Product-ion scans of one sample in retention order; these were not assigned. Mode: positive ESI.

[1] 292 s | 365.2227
93.035	41
105.037	63
107.054	47
119.055	77
121.071	47
129.041	34
131.057	81
133.073	68
143.059	60
145.074	70
147.054	47
147.090	54
155.059	50
157.076	92
159.055	45
159.092	69
161.071	43
169.077	81
171.092	100
173.109	50
183.094	86
185.110	74
187.089	53
197.111	73
199.127	47
201.105	33
209.111	60
211.128	90
213.106	39
225.144	34
227.124	52
227.161	67
229.141	34
253.180	46
269.175	37
271.191	45

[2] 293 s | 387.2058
106.006	5
107.053	2
161.033	10
175.050	3
202.077	2
203.082	3
215.084	9
217.100	49
218.104	4
243.117	2
257.100	13
261.093	14
262.099	2
285.131	2
300.157	2
311.184	4
315.146	2
327.145	47
328.148	9
341.164	2
355.178	100
356.182	18
357.179	2
359.175	3
369.195	5
370.201	7
385.192	2
385.225	3
387.205	9

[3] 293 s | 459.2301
399.206	80
400.210	23
401.211	3
459.229	100

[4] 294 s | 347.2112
91.020	43
93.035	27
105.037	28
107.054	31
109.033	33
119.056	40
121.070	39
131.057	49
133.074	45
143.058	62
144.068	22
145.075	68
147.054	35
147.090	27
151.049	100
151.086	32
155.060	33
157.076	40
159.053	24
159.093	76
161.070	39
169.076	37
171.093	57
175.087	26
183.094	27
185.109	52
187.090	45
189.067	23
195.097	28
197.108	33
199.128	29
201.108	31
205.105	22
211.129	62
213.108	27
269.174	39

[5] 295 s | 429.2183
81.032	1
107.054	1
111.049	1
119.057	1
131.056	1
133.072	1
135.052	1
135.087	1
145.076	1
147.056	1
147.089	1
149.104	1
155.061	1
157.077	1
159.091	1
161.072	1
169.078	1
171.094	1
175.090	1
181.076	1
187.092	1
187.127	1
197.072	1
199.125	1
213.106	1
367.177	3
368.181	1
369.194	20
370.197	5
371.210	4
372.221	1
427.206	4
429.218	100

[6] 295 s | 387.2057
105.039	11
106.008	8
107.053	17
119.055	19
121.035	8
131.055	18
133.073	14
145.073	19
149.070	8
157.073	8
171.093	9
185.110	9
189.030	8
199.126	8
203.082	24
211.129	8
217.100	48
227.160	8
229.103	10
243.115	8
257.099	18
261.094	12
269.175	8
271.120	14
325.198	16
327.145	52
327.218	13
341.160	11
355.178	99
356.181	18
357.192	20
359.177	9
369.193	17
385.190	91
385.224	37
387.207	100

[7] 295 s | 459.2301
104.075	27
107.054	2
121.072	2
131.056	5
132.072	5
147.054	2
151.051	6
172.956	2
185.106	2
189.067	2
206.028	2
227.124	2
313.170	2
326.133	3
341.200	2
345.162	2
371.182	3
373.155	2
391.169	6
392.305	4
397.194	5
399.206	70
400.209	26
401.213	5
405.194	2
456.310	4
457.210	5
457.322	2
459.230	100

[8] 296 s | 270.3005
85.065	1
91.020	1
102.094	2
105.037	3
107.054	2
109.032	1
114.096	1
119.054	3
131.057	1
133.073	2
143.059	1
145.075	2
147.056	1
147.090	1
154.054	1
155.059	1
157.075	1
158.082	1
159.089	2
169.080	1
171.093	1
172.058	1
173.111	1
181.084	1
183.089	2
184.185	2
185.110	1
186.199	35
187.126	1
187.201	5
195.096	1
198.115	1
199.125	1
211.128	1
213.145	2
270.300	100

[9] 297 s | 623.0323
289.929	5
331.943	8
351.950	6
353.945	4
393.962	19
395.958	4
413.969	11
415.966	9
455.983	16
457.979	6
475.988	17
477.984	31
478.978	4
540.003	83
541.007	9
558.014	29
623.032	100

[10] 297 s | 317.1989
91.019	35
93.036	66
105.037	100
107.053	55
117.040	33
119.055	81
121.072	31
131.057	97
133.073	93
135.051	36
143.058	77
145.074	99
147.056	37
147.090	61
149.069	43
151.085	32
155.060	55
157.075	69
159.056	37
159.092	68
161.070	53
161.108	52
169.076	45
171.093	75
173.073	40
173.110	65
183.093	47
185.112	69
195.094	31
197.110	52
199.127	84
211.128	40
213.143	48
227.161	47
253.177	33
255.191	33

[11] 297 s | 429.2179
83.052	2
109.071	2
119.055	3
131.056	3
133.072	2
144.052	8
145.074	2
147.052	2
147.091	3
151.050	3
155.061	3
157.078	2
159.091	2
173.072	2
177.067	2
209.115	2
225.109	2
227.121	2
227.160	2
239.122	2
277.097	2
295.155	2
315.181	2
331.210	2
341.169	2
350.296	2
367.177	22
368.183	3
369.194	44
370.197	11
371.210	21
372.215	3
387.169	2
414.198	2
427.203	21
429.217	100

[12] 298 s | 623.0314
289.931	4
331.943	9
351.948	8
393.963	15
413.968	12
415.965	9
455.982	14
457.980	4
475.990	16
477.985	30
540.003	78
541.006	8
558.016	26
623.031	100

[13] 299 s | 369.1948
93.036	6
95.017	9
105.037	6
107.054	7
117.041	5
119.055	9
121.037	4
123.087	4
129.039	7
131.056	10
133.073	4
135.053	6
143.060	7
151.052	5
161.070	7
165.066	11
171.095	10
187.126	5
195.086	5
202.089	6
204.956	5
212.136	4
221.067	4
243.085	4
247.149	4
306.987	4
337.151	4
352.207	5
352.708	6
357.163	5
359.183	4
360.711	5
361.206	5
367.172	8
367.203	4
369.194	100

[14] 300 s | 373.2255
58.921	1
68.934	1
105.038	2
119.054	2
121.071	1
129.039	1
132.060	1
133.036	1
133.072	2
143.058	1
145.074	1
147.090	2
159.056	1
159.090	1
173.105	2
183.100	1
200.132	1
203.043	1
209.073	1
209.111	1
210.118	1
212.096	1
213.024	1
225.144	1
229.902	2
243.919	2
247.915	1
253.179	2
271.188	1
300.215	1
331.939	2
355.178	1
359.142	1
371.175	5
371.208	25
373.225	100

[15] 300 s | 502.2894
79.017	3
81.033	5
91.019	6
93.036	10
95.052	13
105.037	10
107.053	8
109.069	6
117.039	5
119.055	14
121.071	10
129.026	11
130.030	3
131.056	5
133.073	11
135.054	3
135.089	5
143.058	3
145.073	6
147.089	7
157.076	5
159.093	4
161.108	6
171.093	6
175.089	3
175.124	5
185.112	4
187.126	3
201.143	3
203.159	13
204.162	3
269.209	10
330.266	7
361.264	100
362.267	22
363.272	3

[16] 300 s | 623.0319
287.935	4
289.929	5
331.943	9
351.953	7
353.946	4
393.963	17
413.970	11
415.965	13
455.981	15
457.979	4
475.989	19
477.984	33
478.984	4
540.003	83
541.005	9
558.015	27
623.032	100

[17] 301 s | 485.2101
181.079	3
183.094	2
195.094	3
223.091	2
237.148	3
245.061	5
265.140	3
283.155	3
293.145	2
311.150	3
351.144	4
365.162	34
366.166	10
383.174	56
384.177	12
425.187	99
426.190	31
427.191	7
429.217	2
485.210	100

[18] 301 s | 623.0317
289.930	6
331.943	10
351.950	6
393.962	16
395.959	4
413.969	12
415.967	14
455.984	15
457.979	6
475.990	17
477.986	36
540.004	89
541.005	9
558.015	28
623.032	100

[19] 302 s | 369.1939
84.926	2
95.014	1
95.054	2
105.040	2
107.051	3
109.031	2
119.059	1
121.068	1
133.068	1
135.086	2
137.067	1
143.059	1
151.046	4
165.068	1
171.093	2
175.088	2
175.125	1
183.094	2
191.088	2
201.025	2
203.082	2
217.137	2
225.144	1
229.140	1
253.187	2
257.133	1
281.171	1
301.138	1
311.938	1
367.178	3
369.194	100

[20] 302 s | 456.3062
105.036	2
109.067	3
152.042	20
166.059	3
177.100	2
179.118	18
180.119	4
185.107	4
188.900	3
194.093	2
223.095	2
236.142	2
271.198	2
280.173	4
321.260	4
355.178	3
363.160	4
376.309	12
377.310	4
378.292	5
379.291	2
383.162	3
390.287	9
391.298	3
392.306	96
393.308	27
394.311	4
397.195	8
399.206	72
400.207	7
417.160	2
436.799	3
441.276	4
442.284	3
454.288	55
456.304	100

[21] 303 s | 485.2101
182.033	3
237.146	2
245.060	4
265.142	3
283.155	2
293.140	2
301.164	2
311.152	2
325.263	2
365.162	19
366.168	5
383.174	62
384.177	17
425.187	78
426.191	20
427.194	5
485.210	100

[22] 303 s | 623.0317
289.931	4
331.942	8
351.950	7
393.962	15
413.970	10
415.965	10
455.982	13
457.977	4
475.990	15
477.986	27
540.003	76
541.005	9
558.016	25
623.032	100

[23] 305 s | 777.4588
367.179	28
368.182	7
369.192	3
371.210	30
372.213	7
373.226	38
374.229	8
375.205	5
427.203	100
428.206	27
429.209	4

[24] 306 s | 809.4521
133.073	3
183.094	3
185.110	3
187.053	5
197.111	3
215.087	4
229.104	5
235.094	4
239.162	18
240.166	4
241.178	5
243.121	4
249.147	4
251.163	3
257.174	16
258.178	3
267.123	4
267.159	22
268.163	5
277.144	4
285.135	6
285.171	37
286.174	8
295.156	34
296.159	8
299.187	9
313.168	100
314.171	23
315.174	3
327.184	9
331.179	52
332.183	12
345.196	10
373.192	4
405.220	34
406.223	9

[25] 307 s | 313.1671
91.020	38
105.038	70
117.039	40
119.055	63
129.041	52
131.057	79
133.073	55
135.052	35
141.042	46
143.058	78
145.038	46
145.074	68
147.053	36
149.070	44
155.060	86
157.076	66
159.055	52
159.092	43
167.061	35
169.077	89
171.056	38
171.093	48
173.073	37
181.078	44
183.095	82
187.053	36
187.089	100
195.095	34
197.075	36
197.111	71
199.091	37
211.092	46
225.108	40
239.162	43
267.159	59
313.168	43

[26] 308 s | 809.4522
133.072	4
171.094	3
183.095	3
185.110	3
187.054	6
197.111	4
215.087	4
229.104	5
235.093	5
239.162	21
240.165	4
241.178	5
243.121	4
249.147	5
257.174	18
258.177	4
267.122	3
267.159	26
268.162	5
269.174	3
277.143	4
285.135	6
285.171	41
286.174	9
295.156	36
296.159	10
299.188	10
313.167	100
314.171	23
327.184	8
331.179	54
332.183	13
345.196	11
373.192	3
405.220	30
406.223	8

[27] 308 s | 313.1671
91.020	43
93.035	38
105.038	73
117.039	36
119.056	58
129.040	49
131.057	57
133.072	46
135.053	46
141.044	39
143.058	76
145.038	34
145.075	77
147.054	44
149.070	53
155.060	100
157.076	56
159.056	51
159.092	54
161.071	34
167.061	37
169.077	96
171.056	40
171.093	58
173.072	36
181.078	47
183.094	81
187.089	64
197.075	40
197.112	48
199.090	36
207.096	38
211.092	33
267.158	60
285.171	36
313.167	35

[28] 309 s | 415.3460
70.027	17
97.042	4
113.039	4
115.056	100
116.040	37
117.043	3
133.069	9
135.088	2
141.039	6
158.056	6
159.053	3
361.313	6
379.323	10
380.309	11
381.313	2
397.334	7
398.320	10
399.324	2
415.346	5

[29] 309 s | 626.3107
239.162	12
241.178	17
267.159	12
269.175	10
285.171	17
295.156	15
301.203	7
313.167	38
314.171	8
320.177	13
331.179	11
342.174	41
342.676	21
343.168	7
345.195	7
351.180	25
351.682	12
364.170	100
364.672	48
365.173	12
373.176	66
373.678	31
374.179	9
383.145	19
394.182	54
394.684	28
401.156	34
402.159	9
419.167	71
420.171	17
424.194	7
443.168	37
444.172	9
461.180	49
462.183	13
623.031	16

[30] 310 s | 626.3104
239.162	13
241.178	18
267.159	12
269.174	9
285.171	16
295.156	15
301.203	6
313.168	34
314.171	8
320.178	13
331.179	9
342.174	44
342.676	20
343.170	7
351.180	20
351.681	10
364.170	100
364.672	50
365.173	11
373.176	63
373.678	29
374.179	8
383.145	22
394.182	57
394.684	28
395.185	8
401.156	36
402.160	9
419.168	70
420.171	17
424.194	7
443.168	39
444.172	10
461.180	49
462.183	12
623.032	8

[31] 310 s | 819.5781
115.056	44
116.040	3
116.059	3
133.069	4
141.039	2
157.072	3
361.311	3
379.323	19
380.322	5
397.335	42
398.334	13
399.334	2
415.346	100
416.349	27
417.352	4

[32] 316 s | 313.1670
91.019	46
105.037	77
107.053	35
119.056	65
129.041	40
131.057	76
133.073	40
135.052	51
141.042	39
142.051	33
143.058	85
145.074	59
147.054	38
149.069	58
155.060	87
156.066	33
157.075	65
159.055	47
159.092	32
167.062	32
169.077	100
171.093	43
173.072	34
181.078	61
183.094	93
187.089	63
193.078	32
195.095	33
197.074	39
197.111	58
199.091	36
207.097	42
225.109	38
239.160	46
267.157	51
313.167	40

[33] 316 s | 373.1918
93.036	26
105.038	45
119.054	47
121.072	24
129.040	28
131.056	46
133.072	77
141.043	29
143.058	55
145.074	51
147.054	27
147.090	27
149.068	57
151.049	100
155.061	39
157.075	81
159.091	32
161.071	21
169.076	36
171.057	21
171.092	23
173.071	28
181.079	35
183.093	61
185.110	34
197.077	25
197.110	55
215.088	21
225.108	21
239.161	57
257.173	32
267.161	42
285.170	30
295.155	29
313.169	37
371.207	42

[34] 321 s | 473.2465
107.054	1
108.012	2
109.070	3
111.051	2
135.089	1
143.059	1
145.076	1
147.091	2
159.093	1
160.095	2
163.124	1
169.078	2
171.094	3
173.111	1
177.074	1
183.097	3
187.090	1
197.115	1
199.128	2
223.124	2
253.174	3
257.056	2
281.176	2
299.189	3
334.299	9
335.302	2
352.308	3
353.198	35
354.200	10
394.318	3
411.206	2
413.223	44
414.225	16
415.219	2
431.238	3
473.247	100

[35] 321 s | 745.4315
184.051	3
341.198	24
342.201	5
367.179	20
368.184	4
427.203	100
428.206	26
429.212	6

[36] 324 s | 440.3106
136.045	10
147.091	2
150.062	5
169.077	3
178.096	2
197.111	3
206.131	3
220.148	6
250.162	2
253.177	3
264.179	17
265.179	3
292.211	3
321.170	7
362.295	3
376.310	100
377.312	25
378.319	3
381.194	13
382.200	4
425.290	5
440.310	94

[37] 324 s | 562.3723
86.061	2
104.074	51
105.079	4
132.073	16
133.076	1
562.372	100

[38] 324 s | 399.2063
91.021	1
95.050	1
105.038	1
108.017	1
117.037	1
119.053	1
131.058	1
132.062	1
133.075	1
133.948	1
136.093	1
145.073	1
151.048	3
152.049	1
157.074	1
159.094	1
171.091	1
185.109	1
186.106	1
191.058	1
201.104	1
227.051	1
255.193	1
289.097	1
325.135	1
336.311	9
337.319	2
339.181	2
341.205	1
342.209	1
343.146	1
357.188	1
361.157	2
381.191	1
397.191	4
399.205	100

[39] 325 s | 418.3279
92.026	2
95.049	2
107.057	4
108.016	15
120.025	11
121.035	2
133.070	3
135.088	3
151.051	3
157.077	4
159.092	3
169.077	3
183.096	6
185.109	4
197.111	5
207.094	3
211.129	2
213.146	2
225.105	2
239.161	2
246.945	23
247.952	2
257.173	3
263.971	3
267.164	4
295.153	4
299.191	3
336.315	100
337.318	19
341.167	2
344.209	5
356.218	2
358.229	2
359.199	2
416.204	7
416.239	5

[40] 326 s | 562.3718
72.989	1
86.063	1
104.074	59
105.038	1
105.077	4
121.070	1
131.058	2
132.073	24
145.074	2
252.127	1
425.148	1
427.203	2
435.174	1
461.178	1
562.372	100

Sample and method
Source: Sarcophyton glaucum
Instrument: maXis
Study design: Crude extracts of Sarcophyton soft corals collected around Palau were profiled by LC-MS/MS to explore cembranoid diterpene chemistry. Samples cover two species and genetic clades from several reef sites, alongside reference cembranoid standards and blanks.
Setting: Peleliu
Strain: S. glaucum clade F
Extract: dichloromethane-methanol (1:1)
Method: C18 reverse phase, ESI positive, maXis
Latitude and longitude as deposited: 6.98 N, 134.22 E
Material: soft coral crude extract
Data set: Sarcophyton coral samples from Palau
Keywords: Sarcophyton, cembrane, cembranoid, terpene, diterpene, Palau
